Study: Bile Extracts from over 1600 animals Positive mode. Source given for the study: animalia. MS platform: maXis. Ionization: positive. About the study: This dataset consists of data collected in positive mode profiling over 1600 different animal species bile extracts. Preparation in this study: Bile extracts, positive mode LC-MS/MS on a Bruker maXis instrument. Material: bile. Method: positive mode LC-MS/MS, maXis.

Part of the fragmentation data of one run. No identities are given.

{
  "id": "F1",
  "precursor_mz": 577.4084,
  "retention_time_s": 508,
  "mass_to_charge": [149.123,209.079,209.119,211.091,239.116,245.213,295.141,317.240,443.290,574.363,574.460,575.232,575.411,577.407],
  "RelativeIntensity": [7,6,9,6,15,6,9,7,6,5,5,6,31,100]
}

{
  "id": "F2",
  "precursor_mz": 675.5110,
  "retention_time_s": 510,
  "mass_to_charge": [124.997,161.124,184.073,185.075,200.955,277.070,336.922,337.250,339.293,657.469,672.403,672.466,673.490,675.512],
  "RelativeIntensity": [4,4,100,7,29,4,8,4,4,5,4,10,20,36]
}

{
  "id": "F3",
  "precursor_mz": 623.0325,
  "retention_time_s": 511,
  "mass_to_charge": [287.949,289.950,331.955,393.974,413.976,415.976,455.986,475.991,477.983,540.007,541.013,558.012,621.448,623.035],
  "RelativeIntensity": [9,11,9,24,15,13,9,15,39,100,12,26,24,81]
}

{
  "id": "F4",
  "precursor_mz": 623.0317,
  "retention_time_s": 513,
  "mass_to_charge": [331.961,351.959,393.965,413.976,415.977,455.981,475.994,477.994,540.006,541.012,558.014,621.414,621.465,623.037],
  "RelativeIntensity": [11,11,25,12,24,22,13,30,100,15,28,17,17,96]
}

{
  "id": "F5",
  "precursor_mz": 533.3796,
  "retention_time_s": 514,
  "mass_to_charge": [225.110,226.112,239.125,240.125,331.251,531.309,531.401,531.430,533.380],
  "RelativeIntensity": [100,11,71,11,4,3,4,3,19]
}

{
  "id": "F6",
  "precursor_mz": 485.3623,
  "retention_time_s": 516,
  "mass_to_charge": [99.044,169.058,185.146,283.271,441.343,443.287,466.366,483.341,483.395,483.487],
  "RelativeIntensity": [100,67,64,72,64,72,63,65,94,64]
}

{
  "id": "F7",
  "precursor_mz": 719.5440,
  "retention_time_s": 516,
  "mass_to_charge": [184.074,185.077,717.516,719.539],
  "RelativeIntensity": [100,4,12,15]
}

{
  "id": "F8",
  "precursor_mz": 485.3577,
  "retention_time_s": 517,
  "mass_to_charge": [158.963,182.194,201.152,205.203,216.920,219.053,221.083,229.245,284.300,423.329,441.329,482.220,483.377,485.362],
  "RelativeIntensity": [6,6,6,6,7,8,10,7,6,6,12,6,6,100]
}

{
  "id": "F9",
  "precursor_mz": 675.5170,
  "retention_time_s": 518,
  "mass_to_charge": [184.075,200.953,321.241,335.184,335.219,336.229,336.929,339.276,377.267,391.242,393.250,672.526,673.494,675.513],
  "RelativeIntensity": [45,33,13,12,10,7,10,8,22,10,9,12,73,100]
}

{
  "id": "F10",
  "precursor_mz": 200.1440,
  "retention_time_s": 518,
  "mass_to_charge": [134.062,143.077,156.068,157.086,170.053,170.099,171.105,172.110,175.068,181.107,200.145],
  "RelativeIntensity": [5,7,4,7,8,40,45,7,7,3,100]
}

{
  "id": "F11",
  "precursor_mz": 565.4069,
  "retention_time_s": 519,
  "mass_to_charge": [102.065,158.966,189.118,225.113,226.103,226.954,253.146,281.134,284.281,285.153,294.937,562.421,563.390,565.405],
  "RelativeIntensity": [7,40,9,43,8,22,10,12,7,6,6,11,29,100]
}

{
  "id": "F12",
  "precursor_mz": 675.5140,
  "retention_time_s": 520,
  "mass_to_charge": [184.071,200.949,319.221,321.236,335.184,335.211,336.928,377.269,381.268,391.240,672.466,672.489,673.494,675.504],
  "RelativeIntensity": [17,29,8,8,13,12,8,10,8,8,8,10,61,100]
}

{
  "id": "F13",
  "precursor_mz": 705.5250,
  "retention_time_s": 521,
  "mass_to_charge": [158.964,184.047,184.072,226.957,351.248,352.253,397.243,549.377,702.491,702.529,702.588,703.329,703.506,705.517],
  "RelativeIntensity": [8,6,25,15,17,5,5,5,13,7,5,5,29,100]
}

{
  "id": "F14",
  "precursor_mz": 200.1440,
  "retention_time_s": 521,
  "mass_to_charge": [118.056,143.052,143.075,144.075,157.093,159.102,170.099,171.104,172.109,175.066,181.119,198.116,200.143],
  "RelativeIntensity": [4,4,5,5,21,5,83,48,9,6,9,4,100]
}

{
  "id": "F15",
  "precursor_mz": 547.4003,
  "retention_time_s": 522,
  "mass_to_charge": [239.126,240.130,253.142,265.177,527.395,544.384,545.408],
  "RelativeIntensity": [100,11,11,6,4,3,19]
}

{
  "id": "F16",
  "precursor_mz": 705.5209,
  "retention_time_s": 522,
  "mass_to_charge": [158.957,184.072,200.953,226.950,294.941,349.232,351.248,367.249,423.275,702.491,702.587,703.400,703.451,703.512],
  "RelativeIntensity": [12,100,11,10,8,9,20,8,8,15,11,8,21,25]
}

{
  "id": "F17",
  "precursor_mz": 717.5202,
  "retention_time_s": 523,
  "mass_to_charge": [174.955,184.073,185.071,200.946,226.950,242.942,310.924,714.509,715.521],
  "RelativeIntensity": [4,100,3,5,4,4,4,5,7]
}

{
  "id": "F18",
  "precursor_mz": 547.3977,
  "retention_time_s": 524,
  "mass_to_charge": [161.138,165.101,184.891,213.105,216.909,225.107,239.126,240.126,252.882,253.144,516.348,544.418,545.284,545.415],
  "RelativeIntensity": [5,5,5,5,6,18,100,16,5,28,5,7,5,43]
}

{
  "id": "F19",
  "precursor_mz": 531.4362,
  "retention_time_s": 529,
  "mass_to_charge": [135.001,158.966,200.950,226.949,249.148,249.173,418.343,482.210,485.343,528.381,529.341,529.379,529.422,531.435],
  "RelativeIntensity": [2,4,3,3,1,2,1,1,1,2,2,3,3,100]
}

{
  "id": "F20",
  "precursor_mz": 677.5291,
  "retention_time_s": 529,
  "mass_to_charge": [184.074,200.951,336.921,337.253,339.260,340.256,365.228,393.264,395.275,648.492,674.464,674.513,674.578,675.512],
  "RelativeIntensity": [30,52,7,5,6,5,9,5,10,5,19,17,9,100]
}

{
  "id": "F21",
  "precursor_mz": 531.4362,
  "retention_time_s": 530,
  "mass_to_charge": [133.098,158.960,189.009,191.010,194.126,200.951,221.120,226.952,331.287,367.335,517.356,528.396,529.365,531.434],
  "RelativeIntensity": [4,11,4,3,4,29,4,4,4,5,3,4,8,100]
}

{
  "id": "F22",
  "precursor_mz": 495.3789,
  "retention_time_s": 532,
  "mass_to_charge": [136.004,158.965,226.945,244.832,493.227,493.385,495.378],
  "RelativeIntensity": [2,11,7,2,3,2,100]
}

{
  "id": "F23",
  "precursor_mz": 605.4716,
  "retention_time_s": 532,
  "mass_to_charge": [200.956,233.908,249.149,293.208,313.273,336.926,349.236,350.238,602.420,602.474,603.384,603.453,603.564,605.468],
  "RelativeIntensity": [23,6,6,15,17,6,18,6,6,9,11,40,6,100]
}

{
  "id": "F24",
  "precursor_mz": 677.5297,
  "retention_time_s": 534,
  "mass_to_charge": [184.076,200.917,200.955,264.269,336.930,337.230,339.254,340.244,363.210,393.239,395.279,674.514,675.505,677.529],
  "RelativeIntensity": [9,6,23,5,7,6,15,4,5,4,7,10,34,100]
}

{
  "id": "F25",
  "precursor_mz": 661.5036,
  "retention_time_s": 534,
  "mass_to_charge": [123.999,252.881,323.193,323.229,333.215,351.251,365.187,365.231,407.293,408.268,658.447,659.479,659.595,661.500],
  "RelativeIntensity": [4,7,4,6,4,13,4,7,5,4,4,26,4,100]
}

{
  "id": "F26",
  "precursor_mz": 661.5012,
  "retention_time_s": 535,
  "mass_to_charge": [226.953,252.829,252.871,323.218,351.241,365.236,407.261,407.288,593.421,658.498,658.538,659.451,659.495,661.501],
  "RelativeIntensity": [5,5,5,15,10,10,5,7,5,7,6,22,43,100]
}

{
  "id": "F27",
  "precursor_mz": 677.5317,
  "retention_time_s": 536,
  "mass_to_charge": [135.001,200.950,226.950,322.251,336.917,337.227,339.242,391.392,393.262,395.276,674.514,675.506,675.585,677.533],
  "RelativeIntensity": [10,45,13,7,6,11,15,6,8,18,15,68,8,100]
}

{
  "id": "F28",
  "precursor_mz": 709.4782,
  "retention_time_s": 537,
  "mass_to_charge": [200.952,321.245,365.218,379.241,380.248,673.503,674.506,675.500,676.520,705.519,706.542,707.392,707.525,709.468],
  "RelativeIntensity": [11,10,9,32,7,100,46,16,8,9,31,8,30,15]
}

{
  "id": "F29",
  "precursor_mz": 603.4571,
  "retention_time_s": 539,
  "mass_to_charge": [135.007,158.969,200.955,209.108,291.146,291.197,309.198,347.197,349.231,600.478,601.367,601.453,601.532,603.453],
  "RelativeIntensity": [7,6,8,13,6,17,9,11,13,8,8,21,27,100]
}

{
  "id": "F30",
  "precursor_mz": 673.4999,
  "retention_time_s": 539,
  "mass_to_charge": [184.082,200.954,226.947,239.124,335.235,337.221,363.202,365.236,391.239,393.271,395.278,547.423,671.480,673.501],
  "RelativeIntensity": [16,61,10,8,8,15,8,9,16,9,10,8,46,100]
}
